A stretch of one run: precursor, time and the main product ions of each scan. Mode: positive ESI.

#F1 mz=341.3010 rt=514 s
#m/z  norm. int.
341.3019  100
298.3079  40
95.0855  33
285.2757  17
280.2959  15
81.0695  11
109.1016  10
299.3150  10
97.0989  9
111.1166  8
93.0687  8
71.0865  7
83.0856  7
153.1239  6
79.0523  4
139.1080  4
85.0984  4
98.1050  4
283.2397  4
67.0540  4
123.1151  4
286.2777  4

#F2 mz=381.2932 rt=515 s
#m/z  norm. int.
381.2906  100
149.0132  11
131.0021  11
359.2393  8
379.3130  6
283.2432  5
360.2484  5
184.0711  5
137.1315  4
363.2997  4

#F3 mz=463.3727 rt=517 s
#m/z  norm. int.
177.0890  100
139.0735  51
445.3619  48
403.3531  27
165.0521  26
137.0572  24
151.0734  23
417.3655  20
179.0695  18
399.3581  16
178.0933  16
165.0892  16
446.3682  16
149.0950  12
427.3518  12
167.0694  12
149.0582  11
193.0827  11
181.0838  11
175.1102  8
404.3545  7
163.1465  7

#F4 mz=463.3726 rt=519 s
#m/z  norm. int.
177.0891  100
445.3627  79
179.0692  60
403.3500  47
137.0580  43
427.3515  40
139.0737  35
446.3651  32
417.3681  28
167.0672  27
151.0748  25
165.0509  22
428.3575  16
178.0913  14
193.1214  14
181.0827  13
193.0832  13
404.3553  12
385.3358  11
399.3608  10
165.0878  10
207.1334  9

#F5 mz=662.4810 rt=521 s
#m/z  norm. int.
662.4815  100
523.4650  54
522.4833  32
524.4681  18
278.2437  13
236.2352  12
504.4691  10
225.2214  8
505.3293  5
184.0697  5
268.2587  5
389.2558  4
659.4750  4
563.3676  3
621.4120  3
109.1005  3
660.4663  3
279.2527  3
448.2977  3
292.2592  3
175.1268  3
353.2657  3

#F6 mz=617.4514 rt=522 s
#m/z  norm. int.
617.4520  100
615.4515  6
540.0009  3
558.0062  1
337.2348  1
477.9818  1
455.9818  1
184.0712  1
415.9661  1

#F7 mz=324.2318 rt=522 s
#m/z  norm. int.
113.9995  100
86.0061  34
264.2654  27
93.0696  18
107.0855  8
135.1145  8
156.0455  7
95.0854  7
79.0536  7
81.0704  6
121.0995  6
324.2307  6
115.9963  6
149.1307  5
116.0141  5
110.0955  5
194.1867  5
281.2235  4
254.1537  4
166.1568  4
296.2422  4
83.0853  4

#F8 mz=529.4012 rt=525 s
#m/z  norm. int.
529.4012  100
184.0705  6
140.0674  5
527.3976  4
236.2380  3
97.1026  3
138.0506  3

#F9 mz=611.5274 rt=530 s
#m/z  norm. int.
355.2923  100
611.5254  95
129.1013  78
373.3028  46
130.0853  39
84.0804  35
147.1110  27
356.2926  20
337.2810  20
608.4756  15
209.1870  13
295.2237  13
385.3350  10
553.3542  9
374.3051  8
292.2610  8
322.3074  8
338.2802  6
386.3406  6
277.2123  5
609.4897  5
135.1175  5

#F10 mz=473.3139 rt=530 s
#m/z  norm. int.
427.3092  100
473.3100  36
428.3116  25
429.3062  12
140.0667  5
193.0825  5
398.2821  5
471.4204  4
147.1152  4

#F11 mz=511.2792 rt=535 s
#m/z  norm. int.
142.9374  100
256.2612  11
283.2630  10
160.9479  3
228.2316  2
257.2668  2
284.2638  2

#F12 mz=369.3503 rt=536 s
#m/z  norm. int.
147.1164  100
161.1318  87
369.3501  50
109.1009  39
175.1485  39
95.0855  39
133.1008  38
285.0085  38
149.1326  36
135.1161  33
119.0855  30
159.1159  26
266.9972  25
105.0698  22
81.0704  22
215.1782  21
123.1165  20
93.0697  20
91.0550  20
121.1003  19
145.1013  17
173.1324  17

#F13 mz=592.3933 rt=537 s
#m/z  norm. int.
416.3626  100
417.3666  38
151.0750  35
142.9378  18
191.1064  15
150.0674  10
355.0675  7
152.0804  7
418.3679  5
285.0085  4
299.0574  3
266.9984  3
239.0919  2
279.2314  2
192.1113  2
339.2476  2

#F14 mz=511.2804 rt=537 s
#m/z  norm. int.
142.9382  100
256.2640  10
283.2627  8
95.0870  3
228.2327  3
257.2646  3
144.9359  2

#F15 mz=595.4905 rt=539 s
#m/z  norm. int.
142.9381  100
559.4689  17
391.3542  14
435.3439  13
279.2317  10
560.4747  9
511.2776  9
139.1115  8
121.1007  7
185.1173  7
123.1168  6
137.1299  6
355.0670  6
577.4774  6
277.2156  5
405.3710  5
417.3301  5
125.0963  5
245.2255  4
109.0987  4
203.1260  4
165.1259  4

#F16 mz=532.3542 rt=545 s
#m/z  norm. int.
532.3549  100
133.0853  5
142.9390  5
529.4231  5
377.2175  4
95.0863  4
109.1007  4
117.0916  4
135.1211  3
144.0777  3

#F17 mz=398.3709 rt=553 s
#m/z  norm. int.
338.3391  100
135.1167  33
149.1324  30
321.3127  30
303.3028  30
114.0911  30
95.0849  27
121.1001  27
128.1060  22
83.0861  22
339.3437  21
125.0952  19
111.1162  18
109.1005  18
100.0744  18
97.1006  17
81.0693  17
111.0797  16
142.1216  15
198.1863  15
107.0853  14
93.0709  13

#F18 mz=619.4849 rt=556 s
#m/z  norm. int.
619.4844  100
339.2481  78
540.0004  27
340.2514  15
558.0119  8
617.4678  8
477.9804  7
393.9688  7
337.2311  6
455.9841  5
236.2354  4
413.9741  4
415.9683  4
475.9902  4
481.4164  3
115.0859  3
331.9515  2
541.0014  2
352.9399  2
291.9377  2
289.9398  2
351.9572  2

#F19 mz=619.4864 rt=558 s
#m/z  norm. int.
619.4849  100
339.2474  68
540.0013  27
340.2518  14
337.2325  11
617.4724  11
558.0104  9
477.9850  8
393.9646  7
475.9898  5
455.9820  5
236.2358  4
413.9709  4
415.9693  4
351.9561  3
341.2579  3
541.0072  2
338.2392  2
289.9426  2
457.9827  2
616.4775  2
331.9543  2

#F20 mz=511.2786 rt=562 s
#m/z  norm. int.
142.9380  100
509.3109  51
160.9474  3
144.9340  3
256.2607  2

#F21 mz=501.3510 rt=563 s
#m/z  norm. int.
375.2834  100
501.3511  82
376.2855  25
375.2035  14
455.3429  10
357.2757  5
319.1431  5
431.2668  4
439.3577  4
123.0394  3
432.2674  3

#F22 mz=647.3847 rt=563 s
#m/z  norm. int.
647.3869  100
184.0725  31
213.9286  14
115.9634  13
592.4878  11
115.0852  11
156.9905  9
117.9604  9
164.9190  9
493.4201  9
215.9248  8
142.9397  8
195.9175  8
507.4359  8
264.2666  7
645.4962  7
238.9392  7
236.9459  6
231.9403  6
508.4363  6
197.9145  6
472.3044  5

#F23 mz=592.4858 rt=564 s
#m/z  norm. int.
592.4849  100
142.9375  30
264.2664  18
236.2359  6
265.2697  5
282.2751  4
511.2774  3
252.2657  2
589.4294  2
224.2346  1
323.2465  1
590.4412  1
339.2501  1
576.5602  1
160.9483  1
144.9357  1
589.5282  1
254.2462  1
310.3102  1
512.2949  1
237.2423  1

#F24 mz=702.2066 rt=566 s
#m/z  norm. int.
355.0667  100
223.0620  47
356.0675  46
299.0594  45
359.0253  39
285.0079  33
371.0970  27
429.0848  26
357.0639  26
281.0493  25
341.0144  24
184.0715  23
360.0270  18
225.0422  14
372.0963  12
266.9968  11
149.0435  11
300.0586  11
224.0643  11
430.0850  9
73.0478  9
361.0239  9

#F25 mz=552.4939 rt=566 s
#m/z  norm. int.
550.6226  100
142.9379  35
549.4395  6
282.2766  5
280.2613  5
533.4489  5
515.4369  5
298.3455  4
296.2560  4
550.4431  3
295.2237  3
503.4329  3
263.2337  2
281.2697  2

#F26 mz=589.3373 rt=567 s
#m/z  norm. int.
323.2491  100
427.3104  37
324.2516  24
428.3136  13
117.0694  6
325.2471  5
429.3107  3
589.3362  2

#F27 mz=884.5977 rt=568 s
#m/z  norm. int.
884.5972  100
184.0725  1
264.2655  1
283.0178  1

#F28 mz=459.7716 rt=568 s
#m/z  norm. int.
264.2664  100
265.2719  14
339.2041  14
97.0278  13
282.2756  11
135.1104  7
236.9872  7
238.9841  7
107.0854  7
188.9678  7
220.9774  6
202.0372  6
184.0229  6
187.0036  6
284.1407  6
457.3479  5
137.1351  5
252.2689  5
270.1357  5

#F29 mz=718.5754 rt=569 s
#m/z  norm. int.
538.5151  100
184.0724  53
556.5240  49
539.5173  40
282.2769  39
300.2876  38
557.5273  23
264.2667  22
318.2979  20
520.5032  14
256.2612  10
540.5216  8
575.4974  8
301.2912  8
265.2557  8
283.2809  7
521.5092  6
558.5312  4
319.3015  4
576.4982  4
252.2668  3
185.0749  3

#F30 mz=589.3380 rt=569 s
#m/z  norm. int.
323.2499  100
427.3096  35
324.2544  19
587.5450  15
264.2661  15
428.3162  13
117.0694  8
142.9379  7
236.2347  5
587.4617  5
587.4911  5
325.2459  4
429.3109  4
589.3316  4
250.1781  3
310.3076  3
586.4908  3
545.3620  2
141.0476  2
254.2438  2

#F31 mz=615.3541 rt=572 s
#m/z  norm. int.
349.2646  100
453.3254  42
350.2675  23
454.3295  17
117.0689  8
351.2644  6
455.3241  4
615.3564  3
141.0455  2

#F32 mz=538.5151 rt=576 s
#m/z  norm. int.
264.2669  100
282.2792  26
265.2709  22
536.4872  10
252.2671  9
256.2617  7
283.2774  4
262.2495  4
535.3195  3
518.4850  2
237.1105  2
520.4922  2
506.4894  2
536.5758  2
281.2903  2

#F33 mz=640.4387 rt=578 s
#m/z  norm. int.
640.4386  100
496.4385  20
115.0856  8
375.2815  7
495.4361  4
173.1521  4
497.4415  4
638.5319  4
479.3386  3
365.3158  3
280.2613  2
97.0996  2
351.2997  2
637.5553  2
383.3252  2
262.2515  2
369.3042  2
283.2570  1
308.2955  1
361.3189  1
480.3476  1
366.2985  1

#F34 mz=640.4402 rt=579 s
#m/z  norm. int.
640.4381  100
496.4415  51
115.0862  21
495.4345  9
497.4400  9
638.5413  5
603.4323  5
383.3224  5
365.3103  4
369.3111  4
95.0856  4
637.5547  3
375.2736  3
604.4280  3
109.1002  3
173.1539  3
283.2624  3
366.3026  3
151.1481  3
123.1179  3
280.2580  3
327.2494  2

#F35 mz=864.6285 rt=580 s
#m/z  norm. int.
522.5204  100
561.5198  72
540.5297  61
523.5228  42
279.2661  38
284.2932  31
562.5223  31
264.2671  25
541.5349  24
339.2869  15
188.0899  14
256.2622  13
302.3027  12
520.5035  11
184.0726  10
266.2812  10
540.3037  8
265.2529  8
220.0349  8
135.1173  7
261.2562  6
563.5253  6

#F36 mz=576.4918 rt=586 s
#m/z  norm. int.
576.4901  100
573.4896  42
561.4779  20
574.4961  19
562.4780  8
502.4980  6
297.2362  4
264.2636  4
563.4787  2
503.3832  2
543.4716  2
503.4985  2
97.0621  2
322.3040  2
312.2865  2
558.4769  2
135.1146  2
193.0820  2

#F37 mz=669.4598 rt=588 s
#m/z  norm. int.
669.4594  100
573.4797  4
173.1546  3
311.2995  2
548.4625  1
119.0839  1
261.2177  1
574.4854  1
231.1982  1
171.1346  1
312.2987  1
115.1115  1
667.4964  1
666.6352  1
121.1009  1
429.2730  1
317.2430  1
533.4526  1
667.3931  1
666.4715  1
293.1344  1
333.2154  1

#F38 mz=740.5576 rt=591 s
#m/z  norm. int.
740.5576  100
601.5142  23
299.0601  13
602.5184  9
359.0236  6
281.0504  5
149.0440  4
184.0721  4
415.0370  3
341.0155  3
221.0831  3
300.0613  3
355.0692  3
225.0414  2
147.0650  2
167.0548  2
239.0933  2
282.0502  2
360.0260  2
164.0057  2
603.5218  2
306.2784  2

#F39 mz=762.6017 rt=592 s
#m/z  norm. int.
582.5403  100
184.0723  67
282.2774  59
583.5443  44
600.5511  42
300.2880  37
564.5305  21
601.5552  19
264.2669  18
283.2808  11
265.2537  10
584.5491  8
565.5333  7
301.2909  6
546.5192  6
318.2989  5
252.2666  5
760.5818  4
342.2990  4
602.5547  4
185.0755  3
254.2467  2

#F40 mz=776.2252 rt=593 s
#m/z  norm. int.
184.0728  100
355.0672  92
299.0608  31
359.0253  29
356.0683  27
223.0615  26
371.0988  25
357.0658  23
429.0847  17
281.0491  17
341.0147  16
285.0084  15
372.0987  13
225.0433  12
266.9985  11
445.1149  11
300.0608  9
430.0846  9
773.5768  9
373.0871  9
297.0803  8
224.0643  8

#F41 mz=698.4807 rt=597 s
#m/z  norm. int.
698.4818  100
522.5209  8
264.2682  6
497.3048  4
441.2469  3
184.0708  3
599.5018  3
469.2742  3
173.1519  2
115.1102  2
284.2958  2
695.5208  2
559.4684  2
164.0080  1
696.5253  1
282.2790  1
266.2800  1
299.0639  1
265.2674  1
442.2440  1
355.0684  1
696.4787  1

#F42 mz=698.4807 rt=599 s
#m/z  norm. int.
522.5201  100
284.2934  33
540.5299  31
523.5234  22
266.2822  16
256.2622  15
698.4799  13
302.3039  12
504.5087  7
541.5323  7
285.2961  4

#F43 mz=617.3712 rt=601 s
#m/z  norm. int.
351.2807  100
455.3416  44
352.2835  25
456.3449  16
117.0695  6
353.2798  6
457.3443  4
617.3700  4
539.9998  2

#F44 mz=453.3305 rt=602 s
#m/z  norm. int.
187.0354  100
453.3296  11
188.0390  10
205.0468  3

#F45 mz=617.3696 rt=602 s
#m/z  norm. int.
351.2809  100
455.3422  41
352.2838  25
456.3453  18
117.0688  6
353.2802  6
457.3443  4
617.3696  3
540.0032  2

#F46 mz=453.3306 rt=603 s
#m/z  norm. int.
187.0357  100
453.3277  12
188.0381  11
270.3177  3
451.2197  3

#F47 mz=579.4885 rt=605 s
#m/z  norm. int.
561.4770  100
562.4797  45
543.4657  38
531.4666  35
532.4714  20
544.4701  17
563.4815  17
579.4879  16
297.2334  11
533.4730  5
545.4672  4
310.3061  3
564.4876  3

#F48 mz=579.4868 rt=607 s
#m/z  norm. int.
561.4765  100
562.4786  50
543.4667  41
531.4664  39
544.4691  17
532.4714  16
579.4861  15
297.2344  12
563.4796  11
533.4670  5
545.4711  5
264.2654  3
298.2368  3
282.2779  2

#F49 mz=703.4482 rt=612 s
#m/z  norm. int.
700.5346  100
701.5371  29
703.4500  24
699.5339  17
700.4169  9
184.0731  7
522.5207  4
264.2667  4
701.4308  4
559.4665  4
355.0704  3
667.2430  3
558.4847  3
95.0845  3
670.4766  3
563.5083  3
181.0820  2
635.5340  2
564.5035  2
284.2913  2

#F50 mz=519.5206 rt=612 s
#m/z  norm. int.
262.2513  100
519.5209  37
263.2547  20
280.2617  14
250.2511  12
281.2651  3
264.2667  2

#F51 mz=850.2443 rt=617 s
#m/z  norm. int.
355.0679  100
356.0679  36
371.0986  33
359.0267  29
299.0605  27
223.0629  24
429.0864  23
357.0665  18
285.0089  16
281.0493  13
341.0156  12
372.0992  10
430.0860  10
297.0796  10
445.1178  9
360.0270  8
373.0894  8
431.0853  6
300.0616  6
266.9977  6
361.0240  6
415.0352  6

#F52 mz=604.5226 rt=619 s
#m/z  norm. int.
604.5229  100
601.5209  31
587.4908  17
602.5250  16
227.1979  10
557.4830  6
588.4957  5
589.5045  3
569.4816  3
570.4833  3
228.2022  3
602.4772  2
558.4888  2
323.2482  2
601.3945  2
407.3338  1
140.1419  1
363.2937  1
139.0359  1

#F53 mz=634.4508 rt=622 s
#m/z  norm. int.
576.4919  100
577.4934  44
495.4411  25
631.5359  24
585.5255  21
496.4415  18
631.5001  17
632.5242  16
264.2694  15
578.5025  12
586.5263  11
283.2632  9
309.2780  8
95.0859  7
80.9470  7
613.5104  6
634.4567  6
282.2795  5
109.1014  5
236.2364  4
339.2906  4
226.2204  4

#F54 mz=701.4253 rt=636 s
#m/z  norm. int.
645.3636  100
646.3671  53
647.3663  10
699.5778  10
228.1483  7
701.4344  7
496.2686  7
497.2806  6
698.4819  6
355.0652  6
698.5655  4
699.4960  4
699.6572  4
184.0735  4
698.9889  4
123.0422  3
359.0265  3
495.2521  3
535.4329  3
193.0798  3
283.2796  3
698.6378  3

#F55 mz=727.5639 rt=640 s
#m/z  norm. int.
727.5637  100
550.5568  1
255.2307  1
685.4290  1
256.2346  1

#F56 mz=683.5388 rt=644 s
#m/z  norm. int.
683.5380  100
560.4975  2
255.2317  1
680.6134  1
561.4980  1
256.2333  1

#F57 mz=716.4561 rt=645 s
#m/z  norm. int.
716.4574  100
283.2615  27
284.2632  7
713.6113  4
560.4938  3
377.2156  2
714.5389  2
255.2290  2
701.7802  2
713.5266  2
311.2923  1
421.2365  1
312.2981  1
714.5993  1
679.5482  1
673.4052  1
538.5123  1
195.0965  1
678.7397  1

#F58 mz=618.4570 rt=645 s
#m/z  norm. int.
560.4974  100
561.4994  40
540.0045  8
80.9479  8
562.5053  8
615.4928  6
616.4882  6
82.9455  5
393.9699  3
475.9900  3
616.5436  2

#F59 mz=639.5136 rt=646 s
#m/z  norm. int.
636.5837  100
639.5128  95
637.5882  41
637.4769  10
635.5885  8
586.5113  8
283.2621  7
362.3237  7
253.2625  6
163.0718  4
619.5536  4
293.2567  4
239.2367  4
500.4671  4
367.2793  4
264.2675  3
637.3535  3
209.0811  3
281.2560  3
311.2962  3
499.4602  3

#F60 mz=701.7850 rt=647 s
#m/z  norm. int.
701.7803  100
281.2460  43
283.2617  27
586.5131  27
639.4927  18
587.4569  17
587.5195  16
355.0709  15
640.4992  13
698.6379  13
657.3954  12
699.5358  11
699.6100  10
699.5786  9
82.9447  9
284.2666  8
658.3981  7
359.0251  7
335.2169  6
698.5466  6
588.4605  6
282.2512  5

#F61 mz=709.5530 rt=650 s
#m/z  norm. int.
709.5530  100
706.4512  1
707.1642  1
639.4827  1
707.6346  1
706.4974  1
640.4923  1
707.5573  1

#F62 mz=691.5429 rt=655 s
#m/z  norm. int.
691.5437  100
269.2455  5
632.5549  1
270.2480  1
636.5491  1
309.2714  1
575.4599  1

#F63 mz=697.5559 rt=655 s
#m/z  norm. int.
697.5531  100
694.5508  6
695.5550  2
577.4456  2
309.2747  2
578.4447  2
653.4518  2
693.5524  1
632.5569  1
270.2555  1
311.3004  1
633.5481  1
637.5569  1
695.7715  1
636.5513  1
695.6258  1
639.4920  1
694.4494  1
574.5090  1
137.0562  1
251.1238  1
455.3260  1

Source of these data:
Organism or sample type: Homo sapiens
MS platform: maXis
Material: saliva
Treatment: after tooth brushing
Time: time point 2
Extract: methanol
Study: SEED - Saliva Metabolomics
